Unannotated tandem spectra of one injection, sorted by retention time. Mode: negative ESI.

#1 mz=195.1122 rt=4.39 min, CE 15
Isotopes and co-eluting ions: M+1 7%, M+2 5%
101.9211: I = 424
137.0965: I = 359
168.0662: I = 999
177.9021: I = 512

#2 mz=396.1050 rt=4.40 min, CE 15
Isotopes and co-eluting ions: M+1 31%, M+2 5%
84.0437: I = 233
138.0176: I = 240
148.0488: I = 366
167.9940: I = 222
168.1021: I = 673
194.1151: I = 186
219.1008: I = 213
228.0017: I = 233
280.0976: I = 213
288.0887: I = 306
307.0941: I = 793
316.1515: I = 320
318.1647: I = 466
335.0890: I = 742
335.0957: I = 245
353.0926: I = 806
379.8251: I = 226
396.1075: I = 999

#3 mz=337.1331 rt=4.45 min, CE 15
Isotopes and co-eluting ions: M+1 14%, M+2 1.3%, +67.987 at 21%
83.0627: I = 84
127.0525: I = 324
134.0611: I = 80
140.1060: I = 162
145.0617: I = 564
160.0728: I = 80
188.0448: I = 78
201.1108: I = 117
207.1505: I = 314
209.1521: I = 78
215.0676: I = 999
216.0705: I = 155
231.0973: I = 87
235.8311: I = 93
247.1320: I = 106
251.1419: I = 75
269.1480: I = 778
302.2448: I = 93

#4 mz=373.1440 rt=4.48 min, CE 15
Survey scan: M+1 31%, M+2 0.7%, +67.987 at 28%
109.0673: I = 611
130.0666: I = 846
141.9394: I = 511
176.0845: I = 964
187.9963: I = 611
199.1274: I = 519
199.1327: I = 794
214.0155: I = 870
215.0218: I = 564
232.1035: I = 517
252.0618: I = 823
258.0089: I = 705
259.0091: I = 999
261.0709: I = 705
262.0252: I = 635
268.0702: I = 776
294.7092: I = 517
294.8263: I = 541

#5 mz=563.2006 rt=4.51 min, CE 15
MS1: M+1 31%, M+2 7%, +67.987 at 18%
85.0291: I = 28
103.0043: I = 28
113.0241: I = 79
127.0507: I = 135
128.0551: I = 28
140.1065: I = 29
145.0599: I = 54
207.1511: I = 39
269.1472: I = 247
270.1516: I = 255
271.1516: I = 56
319.1872: I = 999
320.1910: I = 267
387.1749: I = 90
495.2152: I = 175
496.2184: I = 52
521.8365: I = 26
563.1998: I = 130

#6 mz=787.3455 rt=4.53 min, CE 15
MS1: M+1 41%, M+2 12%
113.0230: I = 54
127.0518: I = 43
145.0620: I = 63
269.1471: I = 656
270.1498: I = 80
291.1309: I = 128
305.0754: I = 48
319.1866: I = 942
320.1894: I = 154
321.1934: I = 43
467.1551: I = 131
495.2089: I = 57
496.2187: I = 51
598.6179: I = 49
611.3168: I = 420
612.3275: I = 62
755.4717: I = 45
787.3436: I = 999

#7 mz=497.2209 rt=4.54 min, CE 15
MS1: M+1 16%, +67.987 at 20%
85.0301: I = 96
113.0228: I = 87
131.8926: I = 63
185.8831: I = 56
243.0647: I = 58
251.1375: I = 54
281.1088: I = 65
319.1856: I = 746
320.1911: I = 999
321.1947: I = 323
322.1983: I = 61
325.0646: I = 94
344.2143: I = 75
361.1483: I = 108
409.9339: I = 58
429.1949: I = 65
433.2685: I = 61
452.0846: I = 66

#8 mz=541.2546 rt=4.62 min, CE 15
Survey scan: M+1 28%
109.0383: I = 52
125.0079: I = 133
187.0056: I = 84
254.9187: I = 63
269.1473: I = 175
278.9908: I = 56
333.2011: I = 999
334.2076: I = 208
345.0850: I = 63
347.2246: I = 82
350.1304: I = 59
357.0158: I = 68
366.0924: I = 56
430.1099: I = 61
495.2577: I = 126
509.0611: I = 59
521.9998: I = 51
541.2490: I = 101

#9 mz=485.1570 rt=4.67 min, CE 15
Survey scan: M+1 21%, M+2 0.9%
99.0097: I = 616
126.0449: I = 313
126.8635: I = 303
154.9949: I = 383
201.0196: I = 363
217.0805: I = 353
217.0885: I = 474
227.8823: I = 373
235.0947: I = 999
250.1200: I = 368
265.1396: I = 636
267.0531: I = 394
267.1548: I = 293
303.8431: I = 323
331.0879: I = 343
413.4291: I = 363
425.1749: I = 865
426.0486: I = 323

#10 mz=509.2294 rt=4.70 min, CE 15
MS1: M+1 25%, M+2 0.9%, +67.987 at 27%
85.0281: I = 54
113.0237: I = 43
217.2572: I = 22
232.9748: I = 23
305.1021: I = 48
333.2025: I = 999
334.2040: I = 270
355.8628: I = 20
390.8486: I = 21
429.5036: I = 30
441.1999: I = 25
445.1766: I = 21
448.1603: I = 26
449.1710: I = 32
509.2245: I = 40

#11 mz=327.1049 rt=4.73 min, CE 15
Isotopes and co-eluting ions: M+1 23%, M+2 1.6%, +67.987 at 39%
132.1567: I = 538
136.0514: I = 884
148.0490: I = 480
161.8935: I = 365
172.8620: I = 346
174.9565: I = 346
177.0538: I = 615
217.1702: I = 307
225.0724: I = 461
230.9119: I = 711
239.1292: I = 346
240.0632: I = 999
246.0829: I = 288
247.9583: I = 442
257.0707: I = 403
261.0766: I = 519
269.1285: I = 365
283.1062: I = 596

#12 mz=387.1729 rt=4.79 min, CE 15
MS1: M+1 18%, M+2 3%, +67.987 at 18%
273.1854: I = 38
319.1879: I = 999
320.1916: I = 173
321.1933: I = 28
387.1746: I = 139

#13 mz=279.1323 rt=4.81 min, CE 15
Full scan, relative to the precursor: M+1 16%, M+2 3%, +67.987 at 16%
80.1079: I = 718
109.0491: I = 338
177.1277: I = 408
189.1029: I = 197
196.9032: I = 253
216.9208: I = 225
225.8673: I = 480
225.8734: I = 125
238.1246: I = 999

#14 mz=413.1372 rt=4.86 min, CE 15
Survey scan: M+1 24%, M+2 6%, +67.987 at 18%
75.0098: I = 47
85.0295: I = 145
99.0071: I = 46
113.0260: I = 151
129.0168: I = 60
152.9994: I = 62
217.0514: I = 70
218.0574: I = 54
234.0889: I = 50
264.1327: I = 53
299.0499: I = 42
317.0937: I = 42
327.1494: I = 48
345.1517: I = 999
346.1486: I = 50
346.1577: I = 152
367.1366: I = 53
368.1351: I = 53

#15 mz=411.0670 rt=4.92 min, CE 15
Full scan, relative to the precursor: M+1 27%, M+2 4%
79.1056: I = 182
139.1133: I = 182
147.0056: I = 204
176.0433: I = 238
198.1533: I = 301
234.0883: I = 500
243.1151: I = 358
247.0984: I = 444
248.1012: I = 454
249.1095: I = 290
251.0177: I = 187
271.0583: I = 471
293.1006: I = 397
315.0735: I = 369
323.1363: I = 187
329.0985: I = 999
345.1581: I = 307
411.0647: I = 283

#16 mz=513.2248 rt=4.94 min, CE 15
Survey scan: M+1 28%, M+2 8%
93.0436: I = 593
117.0584: I = 745
146.9616: I = 643
149.0615: I = 625
152.9144: I = 728
156.9599: I = 813
169.0398: I = 914
174.9550: I = 999
261.8831: I = 542
267.0423: I = 626
282.9823: I = 542
284.1682: I = 491
289.0569: I = 779
289.1767: I = 576
366.1134: I = 931
470.1217: I = 733
470.1380: I = 542
513.2214: I = 559

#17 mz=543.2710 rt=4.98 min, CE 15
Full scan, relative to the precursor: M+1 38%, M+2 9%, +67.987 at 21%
95.0130: I = 13
116.0093: I = 14
118.9283: I = 17
230.9548: I = 20
234.1091: I = 17
337.2382: I = 13
345.2009: I = 13
348.1362: I = 20
407.8517: I = 21
411.0409: I = 15
419.2365: I = 12
425.2419: I = 16
451.7591: I = 16
472.1115: I = 12
476.1095: I = 16
525.2563: I = 17
525.2757: I = 12
543.2697: I = 999

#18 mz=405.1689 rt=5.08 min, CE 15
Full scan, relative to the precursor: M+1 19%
74.0135: I = 519
124.0050: I = 538
187.0083: I = 442
203.1086: I = 672
209.0296: I = 538
225.8669: I = 711
227.8647: I = 442
230.0789: I = 596
231.9097: I = 538
258.1115: I = 692
262.8595: I = 999
295.0158: I = 538
298.0750: I = 826
302.1348: I = 768
359.1820: I = 557
362.7458: I = 730
394.2371: I = 672
405.1727: I = 711

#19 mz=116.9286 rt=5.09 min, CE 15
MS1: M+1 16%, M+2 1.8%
58.3827: I = 319
59.2767: I = 700
99.9258: I = 999
101.9244: I = 404

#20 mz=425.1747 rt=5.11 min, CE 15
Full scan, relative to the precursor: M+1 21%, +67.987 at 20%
136.0534: I = 33
149.0606: I = 231
150.0680: I = 21
151.0728: I = 37
204.1153: I = 82
218.1286: I = 156
219.1376: I = 999
220.1408: I = 177
262.1202: I = 40
263.1269: I = 353
264.1296: I = 57
265.1326: I = 24
425.1737: I = 217

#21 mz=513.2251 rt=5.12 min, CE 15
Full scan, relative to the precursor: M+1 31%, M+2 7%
130.9674: I = 194
135.0832: I = 113
150.0690: I = 241
174.9551: I = 160
179.1053: I = 306
207.0920: I = 113
218.0765: I = 102
272.1196: I = 107
309.0157: I = 110
319.1866: I = 113
323.0342: I = 126
336.1850: I = 94
337.1984: I = 999
338.2032: I = 191
400.1185: I = 97
469.1060: I = 126
496.2170: I = 110
513.2255: I = 658

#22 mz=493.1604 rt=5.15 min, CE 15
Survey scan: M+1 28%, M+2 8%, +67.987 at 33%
59.0160: I = 126
149.0605: I = 528
156.9846: I = 96
219.1349: I = 190
219.1428: I = 119
227.8832: I = 303
245.8538: I = 156
247.8619: I = 120
250.8390: I = 140
263.1272: I = 143
285.1068: I = 999
287.1180: I = 113
415.8940: I = 200
425.1716: I = 126
426.2093: I = 103
427.1745: I = 120
427.1886: I = 130
467.1982: I = 130

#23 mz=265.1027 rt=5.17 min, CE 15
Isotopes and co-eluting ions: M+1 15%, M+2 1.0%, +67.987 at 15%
84.9650: I = 74
95.0524: I = 85
123.0823: I = 58
133.0280: I = 60
143.0694: I = 47
149.0948: I = 91
163.0355: I = 45
165.0529: I = 999
166.0579: I = 58
183.0299: I = 40
197.1231: I = 118
203.1017: I = 45
219.0942: I = 60
219.1008: I = 111
221.0820: I = 42
221.1136: I = 248
222.1192: I = 36
265.1019: I = 237

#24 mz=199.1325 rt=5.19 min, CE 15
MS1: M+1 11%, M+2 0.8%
58.0316: I = 528
137.0924: I = 735
147.0474: I = 471
182.0857: I = 999
183.0949: I = 603
199.1312: I = 773

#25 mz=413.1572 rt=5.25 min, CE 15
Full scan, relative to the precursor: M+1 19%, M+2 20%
96.9623: I = 14
118.1015: I = 17
162.9524: I = 14
183.1031: I = 13
215.0011: I = 14
231.8731: I = 13
272.0831: I = 12
285.9601: I = 19
288.7620: I = 12
311.0918: I = 12
317.3073: I = 12
333.2047: I = 15
346.1598: I = 12
347.1674: I = 13
361.1482: I = 12
378.7874: I = 14
388.3692: I = 12
413.1572: I = 999

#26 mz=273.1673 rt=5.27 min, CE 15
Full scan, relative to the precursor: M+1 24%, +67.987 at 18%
108.0526: I = 562
147.0398: I = 780
159.0399: I = 468
178.0655: I = 559
190.8618: I = 843
193.0840: I = 843
202.0149: I = 999
204.9814: I = 718
205.0085: I = 656
208.8607: I = 468
231.8707: I = 531
247.0613: I = 500
273.1714: I = 593

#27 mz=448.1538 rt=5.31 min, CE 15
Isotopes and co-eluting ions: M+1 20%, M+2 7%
85.0294: I = 38
95.0127: I = 54
113.0235: I = 51
131.0508: I = 35
142.0435: I = 24
147.0450: I = 39
159.0446: I = 154
160.0452: I = 33
171.1189: I = 21
187.0413: I = 26
230.1159: I = 52
271.1880: I = 80
272.1262: I = 999
273.1303: I = 280
275.0887: I = 50
291.7975: I = 21
356.2739: I = 24
448.1553: I = 42

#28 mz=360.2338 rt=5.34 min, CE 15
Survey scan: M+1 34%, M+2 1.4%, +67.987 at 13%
68.9989: I = 999
74.0247: I = 431
79.9578: I = 353
126.1031: I = 388
136.0489: I = 431
150.8872: I = 548
157.0800: I = 470
176.0467: I = 588
176.9551: I = 431
181.0368: I = 744
226.8760: I = 392
227.1235: I = 509
242.0490: I = 529
281.0795: I = 431
281.1975: I = 392
293.0986: I = 548
293.1330: I = 431
318.0050: I = 470

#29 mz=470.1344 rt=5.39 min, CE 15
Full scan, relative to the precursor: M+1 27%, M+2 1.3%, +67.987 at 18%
97.0310: I = 302
125.0605: I = 360
145.0766: I = 314
146.0340: I = 314
159.0285: I = 616
160.0508: I = 407
180.9743: I = 359
197.0595: I = 360
209.0614: I = 569
246.8827: I = 395
250.1043: I = 302
271.1207: I = 999
272.1258: I = 895
273.1357: I = 453
296.0898: I = 337
370.9380: I = 395
403.1791: I = 453
470.1401: I = 488

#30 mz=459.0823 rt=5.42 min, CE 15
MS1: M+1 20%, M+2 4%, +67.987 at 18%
97.0332: I = 435
113.0659: I = 343
149.0603: I = 999
174.9554: I = 718
187.0196: I = 421
210.0320: I = 734
218.0280: I = 375
220.8213: I = 702
229.8437: I = 390
239.0551: I = 468
241.1260: I = 359
256.8888: I = 765
269.1137: I = 359
285.1119: I = 765
287.1246: I = 437
370.1084: I = 780
381.1464: I = 359
390.1805: I = 484

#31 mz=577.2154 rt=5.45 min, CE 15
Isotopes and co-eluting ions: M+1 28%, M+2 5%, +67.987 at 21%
113.0260: I = 148
157.0120: I = 46
223.0832: I = 65
251.7214: I = 51
255.1390: I = 46
306.9208: I = 44
333.2027: I = 999
334.2023: I = 168
334.2091: I = 177
395.3189: I = 48
401.1891: I = 235
402.1922: I = 85
500.2144: I = 56
509.2313: I = 133
511.2331: I = 109
531.2159: I = 73
533.2991: I = 53
577.2168: I = 360

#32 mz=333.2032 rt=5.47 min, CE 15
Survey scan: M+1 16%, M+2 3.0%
112.9717: I = 318
152.9164: I = 195
167.0708: I = 108
200.8781: I = 375
207.8602: I = 455
208.8598: I = 115
217.1449: I = 137
225.8640: I = 165
225.8705: I = 556
243.8771: I = 758
256.0949: I = 115
265.0443: I = 108
271.8699: I = 166
300.7792: I = 180
333.2006: I = 999

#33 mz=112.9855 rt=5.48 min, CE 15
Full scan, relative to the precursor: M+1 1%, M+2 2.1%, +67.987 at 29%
98.6828: I = 458
99.9254: I = 999
99.9292: I = 634

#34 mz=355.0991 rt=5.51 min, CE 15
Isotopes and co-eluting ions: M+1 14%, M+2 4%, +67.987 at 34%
72.9361: I = 47
85.0287: I = 166
92.0269: I = 461
93.0341: I = 158
96.0473: I = 44
99.0110: I = 72
136.0159: I = 86
137.0260: I = 189
138.0282: I = 74
149.9063: I = 46
179.0700: I = 999
180.0716: I = 110
218.8683: I = 42
221.0772: I = 140
225.0893: I = 46
257.0176: I = 59
288.1870: I = 66
311.1374: I = 51

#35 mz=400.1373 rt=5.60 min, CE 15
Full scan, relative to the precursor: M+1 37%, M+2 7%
75.0081: I = 231
99.0097: I = 210
103.0056: I = 176
155.0485: I = 190
162.0706: I = 285
163.0736: I = 170
174.0295: I = 176
176.9219: I = 197
181.1221: I = 326
192.0512: I = 258
205.0474: I = 305
206.9708: I = 170
220.0665: I = 217
271.1308: I = 231
320.1884: I = 210
383.1349: I = 251
400.1322: I = 369
400.1402: I = 999

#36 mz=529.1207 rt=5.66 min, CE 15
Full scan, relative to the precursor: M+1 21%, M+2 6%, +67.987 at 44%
107.0513: I = 37
131.0323: I = 31
146.9234: I = 41
149.0593: I = 94
149.0642: I = 28
174.9561: I = 27
175.0259: I = 28
243.0314: I = 27
276.0999: I = 26
281.0468: I = 38
285.1078: I = 163
340.8365: I = 28
408.1398: I = 27
434.1301: I = 32
461.1379: I = 999
462.1337: I = 112
462.1411: I = 280
463.1328: I = 29

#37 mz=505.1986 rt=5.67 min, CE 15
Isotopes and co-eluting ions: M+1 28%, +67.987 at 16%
85.0290: I = 20
113.0248: I = 13
113.0295: I = 7
145.9329: I = 11
311.1587: I = 15
311.1649: I = 6
327.0230: I = 7
344.8742: I = 6
379.1861: I = 8
407.1937: I = 7
487.1916: I = 8
488.1911: I = 7
505.1991: I = 999

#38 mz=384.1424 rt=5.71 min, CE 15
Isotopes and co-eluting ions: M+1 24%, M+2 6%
79.9575: I = 50
106.9806: I = 30
113.0238: I = 26
124.0068: I = 59
141.0951: I = 15
154.1810: I = 15
163.0751: I = 24
220.0625: I = 580
221.0599: I = 26
221.0659: I = 92
222.0588: I = 52
222.0715: I = 23
306.2525: I = 21
310.9718: I = 14
320.1516: I = 14
369.1526: I = 15
369.9735: I = 23
384.1424: I = 999

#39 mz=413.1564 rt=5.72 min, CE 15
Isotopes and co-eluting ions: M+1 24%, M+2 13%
79.9588: I = 6
96.9603: I = 17
237.1096: I = 10
299.0924: I = 6
311.0895: I = 25
312.0943: I = 12
413.1563: I = 999

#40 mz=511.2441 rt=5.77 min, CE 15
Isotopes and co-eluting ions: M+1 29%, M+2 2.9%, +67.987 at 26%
87.0082: I = 151
91.1248: I = 91
176.0302: I = 108
179.1790: I = 93
196.0079: I = 93
219.9538: I = 95
269.1750: I = 99
281.1710: I = 88
294.3569: I = 88
324.2448: I = 106
335.2172: I = 999
336.2240: I = 330
341.0531: I = 91
347.9651: I = 99
356.8581: I = 108
424.6589: I = 104
493.1932: I = 108
511.2416: I = 93

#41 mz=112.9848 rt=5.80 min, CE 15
69.6751: I = 666
99.9253: I = 999

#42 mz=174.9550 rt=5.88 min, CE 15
130.9644: I = 999

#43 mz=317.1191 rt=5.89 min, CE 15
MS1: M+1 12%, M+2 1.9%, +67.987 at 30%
96.9619: I = 432
100.0012: I = 999
112.9831: I = 522
113.0262: I = 805
113.0993: I = 507
141.0923: I = 686
142.0331: I = 701
147.0450: I = 297
168.8966: I = 388
198.1119: I = 522
208.8656: I = 492
209.0743: I = 447
213.0579: I = 313
224.0486: I = 298
228.8895: I = 477
245.1133: I = 358
253.1449: I = 597
275.0883: I = 895

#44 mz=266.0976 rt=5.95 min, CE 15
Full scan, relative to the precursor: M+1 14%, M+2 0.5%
74.0246: I = 999
123.0833: I = 285
128.0345: I = 469
146.0605: I = 632
151.0370: I = 408
158.0351: I = 530
165.0885: I = 795
175.1085: I = 510
187.0742: I = 387
198.1112: I = 877
199.0011: I = 326
201.0845: I = 469
219.0995: I = 938
221.0807: I = 367
221.1105: I = 428
227.0675: I = 510

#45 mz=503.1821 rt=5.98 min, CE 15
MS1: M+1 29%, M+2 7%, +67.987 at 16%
85.0305: I = 68
116.9258: I = 41
167.9987: I = 25
204.0729: I = 24
283.1299: I = 135
284.1337: I = 25
293.8287: I = 25
309.1407: I = 54
327.1181: I = 37
327.1540: I = 163
327.1621: I = 45
328.1599: I = 102
392.4494: I = 28
434.1781: I = 25
445.9980: I = 25
467.4698: I = 39
486.2320: I = 30
503.1810: I = 999

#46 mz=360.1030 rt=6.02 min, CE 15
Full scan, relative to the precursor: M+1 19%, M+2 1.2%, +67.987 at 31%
80.0246: I = 816
85.0309: I = 999
95.0126: I = 740
132.0462: I = 842
147.0817: I = 612
155.9972: I = 664
181.1194: I = 638
182.1258: I = 766
183.0989: I = 766
197.1147: I = 536
223.0928: I = 766
233.0562: I = 587
245.0921: I = 868
248.0814: I = 510
269.1505: I = 868
272.1392: I = 510
306.0767: I = 587
316.9695: I = 893

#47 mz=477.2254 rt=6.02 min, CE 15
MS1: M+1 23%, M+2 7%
85.0294: I = 492
101.0228: I = 243
157.0132: I = 312
167.0596: I = 250
168.0984: I = 395
191.0359: I = 222
195.1368: I = 353
217.1225: I = 243
235.1326: I = 277
253.1279: I = 222
272.0706: I = 229
301.1099: I = 430
301.1783: I = 568
409.1464: I = 263
411.1922: I = 999
411.2016: I = 396
465.9594: I = 236
477.2322: I = 458

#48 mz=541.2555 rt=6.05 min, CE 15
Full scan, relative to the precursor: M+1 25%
85.0291: I = 7
113.0241: I = 11
301.1775: I = 7
481.2356: I = 6
511.2473: I = 9
523.2440: I = 21
524.2501: I = 8
541.2551: I = 999

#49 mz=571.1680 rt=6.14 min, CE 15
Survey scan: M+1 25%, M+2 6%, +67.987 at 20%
138.9118: I = 115
206.1192: I = 92
230.9583: I = 92
257.0664: I = 95
269.0162: I = 188
412.9635: I = 124
415.7436: I = 95
442.1666: I = 159
472.0870: I = 112
503.1751: I = 242
503.1863: I = 999
504.1794: I = 262
504.1942: I = 131
505.2201: I = 92
525.2584: I = 340
526.2590: I = 245
534.8448: I = 225
571.1632: I = 150

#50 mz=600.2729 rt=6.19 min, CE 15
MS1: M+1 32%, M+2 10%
96.9600: I = 52
223.0933: I = 6
259.0696: I = 7
398.2059: I = 7
428.2372: I = 5
437.4106: I = 5
441.5005: I = 8
453.1474: I = 5
494.0378: I = 7
495.9470: I = 8
509.2343: I = 6
524.3857: I = 8
533.2881: I = 6
547.1660: I = 9
550.2546: I = 7
555.1658: I = 9
558.0934: I = 7
600.2731: I = 999

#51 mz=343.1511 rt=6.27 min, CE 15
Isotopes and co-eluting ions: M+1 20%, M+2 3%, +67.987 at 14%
79.9569: I = 207
121.0670: I = 166
123.0096: I = 176
130.9979: I = 117
149.0607: I = 245
151.0863: I = 131
161.0952: I = 117
162.9569: I = 183
170.0683: I = 276
209.1147: I = 204
219.1366: I = 757
220.1401: I = 242
238.1873: I = 131
273.1829: I = 212
299.1656: I = 283
301.1630: I = 193
317.1753: I = 494
343.1498: I = 999

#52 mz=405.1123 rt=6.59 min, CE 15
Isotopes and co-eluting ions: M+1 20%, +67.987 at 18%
71.0141: I = 50
85.0291: I = 147
89.0256: I = 32
95.0142: I = 49
113.0237: I = 202
115.0041: I = 40
129.0191: I = 21
167.1418: I = 22
169.0652: I = 877
170.0726: I = 999
171.0755: I = 157
175.0231: I = 57
176.0268: I = 23
185.0968: I = 117
229.1431: I = 28
347.1652: I = 63

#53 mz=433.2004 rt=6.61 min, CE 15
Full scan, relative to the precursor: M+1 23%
87.0086: I = 427
113.0241: I = 258
133.0139: I = 201
149.9126: I = 273
150.0994: I = 263
163.1106: I = 221
175.0243: I = 206
193.0343: I = 201
213.9260: I = 232
218.1685: I = 201
257.1683: I = 371
259.1883: I = 232
267.0607: I = 232
267.8188: I = 247
288.1541: I = 185
357.2196: I = 211
417.9441: I = 196
433.2033: I = 999

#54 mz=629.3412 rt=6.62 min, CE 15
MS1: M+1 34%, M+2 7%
85.0292: I = 112
115.0045: I = 96
117.9300: I = 83
132.0388: I = 93
155.9511: I = 83
174.9524: I = 120
175.0234: I = 86
194.0360: I = 78
238.8385: I = 99
338.0130: I = 107
364.0637: I = 94
391.2859: I = 88
497.7981: I = 104
515.1227: I = 142
537.0452: I = 96
563.1264: I = 88
584.3029: I = 115
629.3385: I = 999

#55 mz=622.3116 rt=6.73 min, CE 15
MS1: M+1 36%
133.0124: I = 17
262.1566: I = 25
281.1240: I = 33
341.8560: I = 21
396.2553: I = 18
445.2304: I = 18
445.2971: I = 27
446.2849: I = 369
446.3578: I = 18
447.2867: I = 163
448.2938: I = 39
453.1685: I = 18
466.2932: I = 19
497.1796: I = 17
507.0058: I = 18
595.2439: I = 18
605.6294: I = 31
622.3104: I = 999

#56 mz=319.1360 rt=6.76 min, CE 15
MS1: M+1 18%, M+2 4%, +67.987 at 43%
117.9292: I = 714
135.0428: I = 449
143.0121: I = 449
143.1063: I = 530
163.1123: I = 449
170.0313: I = 632
187.1152: I = 347
195.0640: I = 612
239.0696: I = 408
241.0811: I = 387
241.1781: I = 489
255.1287: I = 408
259.2043: I = 999
260.1641: I = 428
274.0543: I = 367
275.1231: I = 344
303.1893: I = 815
310.0560: I = 367

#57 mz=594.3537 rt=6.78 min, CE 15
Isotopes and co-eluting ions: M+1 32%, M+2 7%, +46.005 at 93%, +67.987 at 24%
100.0396: I = 33
142.0499: I = 16
202.0714: I = 22
391.2804: I = 593
392.2832: I = 134
393.2863: I = 27
527.2351: I = 19
529.2521: I = 13
594.3549: I = 999

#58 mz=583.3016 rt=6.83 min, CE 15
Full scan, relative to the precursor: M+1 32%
113.0267: I = 108
125.9404: I = 145
135.0452: I = 80
193.0368: I = 114
227.1306: I = 75
254.8751: I = 82
361.1122: I = 82
407.2695: I = 75
416.0829: I = 77
464.2691: I = 121
496.9017: I = 80
503.1732: I = 82
515.2762: I = 119
517.1936: I = 116
537.1176: I = 94
545.1535: I = 77
583.2940: I = 402
583.3035: I = 999

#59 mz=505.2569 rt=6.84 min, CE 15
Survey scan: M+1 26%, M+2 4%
85.0296: I = 123
99.9267: I = 104
113.0231: I = 113
116.9283: I = 190
149.0631: I = 86
175.0246: I = 87
247.2037: I = 101
329.1616: I = 80
329.2278: I = 90
407.2705: I = 256
408.2802: I = 396
427.1858: I = 122
459.1971: I = 84
461.1936: I = 310
471.1788: I = 103
489.1863: I = 999
490.1841: I = 97
505.2558: I = 530

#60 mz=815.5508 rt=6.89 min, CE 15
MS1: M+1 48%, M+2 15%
283.1184: I = 469
325.1749: I = 234
331.1714: I = 921
332.1773: I = 267
366.1780: I = 245
387.1295: I = 278
415.1249: I = 479
419.2595: I = 332
461.8293: I = 267
463.2066: I = 267
485.2332: I = 502
513.6078: I = 223
613.3427: I = 999
613.3580: I = 397
614.5239: I = 223
635.3287: I = 686
692.3499: I = 245
734.1735: I = 343

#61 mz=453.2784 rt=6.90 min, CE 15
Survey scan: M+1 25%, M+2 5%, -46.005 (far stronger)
113.0229: I = 21
209.1183: I = 21
235.1704: I = 21
271.2066: I = 98
279.1548: I = 38
279.1615: I = 33
281.1728: I = 45
315.2682: I = 21
331.1758: I = 28
345.2742: I = 21
389.1283: I = 23
407.2740: I = 999
408.2776: I = 317

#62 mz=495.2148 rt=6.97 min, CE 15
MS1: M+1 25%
85.0289: I = 232
89.0225: I = 226
113.0233: I = 151
113.0272: I = 144
114.0274: I = 131
124.0064: I = 137
189.9751: I = 160
257.1936: I = 213
275.1997: I = 999
276.2023: I = 390
277.0199: I = 144
297.1306: I = 174
298.1437: I = 356
301.1792: I = 184
318.1697: I = 174
319.1877: I = 821
321.1685: I = 255
359.2404: I = 134

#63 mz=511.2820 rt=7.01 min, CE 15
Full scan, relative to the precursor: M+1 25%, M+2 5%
75.0073: I = 5
85.0291: I = 11
113.0238: I = 19
246.1943: I = 6
267.2852: I = 7
334.1680: I = 5
335.1751: I = 6
337.2328: I = 5
343.1993: I = 6
493.2721: I = 12
494.2782: I = 8
511.2820: I = 999

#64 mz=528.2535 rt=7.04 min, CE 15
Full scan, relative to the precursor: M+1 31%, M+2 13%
74.0243: I = 31
96.9603: I = 33
355.1469: I = 83
355.1535: I = 23
386.3007: I = 35
402.3040: I = 23
404.3112: I = 52
448.2995: I = 999
449.3020: I = 374
450.3034: I = 64
450.3120: I = 21
528.2546: I = 673

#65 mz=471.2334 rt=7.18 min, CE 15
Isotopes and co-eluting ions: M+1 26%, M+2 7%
80.0281: I = 23
81.9532: I = 21
96.9598: I = 178
123.0822: I = 17
149.0987: I = 23
167.1079: I = 20
205.1206: I = 17
294.2472: I = 17
318.1695: I = 17
339.0483: I = 17
361.2680: I = 35
387.2567: I = 18
402.0776: I = 33
405.2583: I = 361
406.2587: I = 24
426.9749: I = 16
427.2398: I = 38
471.2337: I = 999

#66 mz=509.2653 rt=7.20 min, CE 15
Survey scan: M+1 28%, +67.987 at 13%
75.0089: I = 12
85.0285: I = 6
95.0126: I = 6
113.0231: I = 16
113.0263: I = 11
116.9283: I = 8
157.0141: I = 5
287.1974: I = 6
333.2414: I = 5
391.2419: I = 15
392.2450: I = 6
444.2678: I = 6
449.2486: I = 7
465.2403: I = 16
477.1510: I = 6
491.2577: I = 9
492.2520: I = 7
509.2653: I = 999

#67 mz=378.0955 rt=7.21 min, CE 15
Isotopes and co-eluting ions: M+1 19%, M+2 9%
109.0277: I = 92
145.0582: I = 65
159.0440: I = 131
184.0515: I = 71
185.0601: I = 210
186.0685: I = 135
195.0395: I = 67
244.1530: I = 92
256.1312: I = 61
280.1632: I = 63
287.1998: I = 61
298.1398: I = 999
298.1527: I = 187
299.1432: I = 269
315.1689: I = 80
335.2209: I = 63
370.0026: I = 76
378.0920: I = 145

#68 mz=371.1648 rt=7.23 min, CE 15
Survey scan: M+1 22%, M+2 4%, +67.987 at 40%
81.9512: I = 13
96.9598: I = 164
98.9550: I = 143
119.0462: I = 8
163.0218: I = 12
199.1486: I = 11
203.1049: I = 12
206.8856: I = 15
221.1276: I = 9
222.1543: I = 8
271.0276: I = 9
277.1687: I = 19
283.2874: I = 14
290.2906: I = 10
292.1241: I = 8
361.9005: I = 12
367.7627: I = 12
371.1682: I = 999

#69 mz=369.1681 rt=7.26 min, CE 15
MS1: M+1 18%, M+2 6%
96.9600: I = 150
369.1683: I = 999

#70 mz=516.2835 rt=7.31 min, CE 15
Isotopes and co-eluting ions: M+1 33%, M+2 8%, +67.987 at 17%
74.0258: I = 38
108.0455: I = 30
130.0193: I = 28
143.9494: I = 30
219.1378: I = 31
247.7815: I = 33
339.2449: I = 53
341.1648: I = 31
350.2436: I = 27
389.2052: I = 68
403.2965: I = 69
403.3062: I = 46
446.2849: I = 113
447.2868: I = 999
448.2869: I = 248
449.2842: I = 31
449.3135: I = 46
473.3146: I = 47

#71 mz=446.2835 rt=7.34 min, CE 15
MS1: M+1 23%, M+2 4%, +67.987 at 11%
74.0251: I = 28
384.2844: I = 10
402.2953: I = 34
403.2982: I = 7
446.2831: I = 999

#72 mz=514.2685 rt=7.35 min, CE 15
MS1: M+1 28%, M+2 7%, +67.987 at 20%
446.2834: I = 999
447.2863: I = 264
448.2899: I = 60
467.2599: I = 32
514.2673: I = 254

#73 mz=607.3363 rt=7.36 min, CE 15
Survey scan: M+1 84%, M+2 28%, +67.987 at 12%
99.0082: I = 475
172.9769: I = 329
190.0854: I = 414
271.1229: I = 378
281.1729: I = 475
285.1773: I = 500
288.8940: I = 560
370.8258: I = 366
405.2290: I = 524
411.0695: I = 573
431.3023: I = 719
433.2411: I = 280
471.0106: I = 536
515.1051: I = 366
519.8981: I = 305
521.1676: I = 999
563.1578: I = 317
607.3324: I = 422

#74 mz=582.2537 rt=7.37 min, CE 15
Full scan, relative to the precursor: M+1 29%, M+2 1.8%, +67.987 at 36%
147.0302: I = 459
153.0921: I = 675
279.2338: I = 648
346.8857: I = 459
366.2041: I = 837
404.7308: I = 675
406.7382: I = 459
447.2777: I = 921
447.6790: I = 675
448.2903: I = 513
449.0332: I = 486
463.2645: I = 459
469.2257: I = 729
489.7657: I = 486
513.3006: I = 702
515.2690: I = 459
515.3134: I = 999
516.2762: I = 513

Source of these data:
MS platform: Waters SYNAPT G2-S
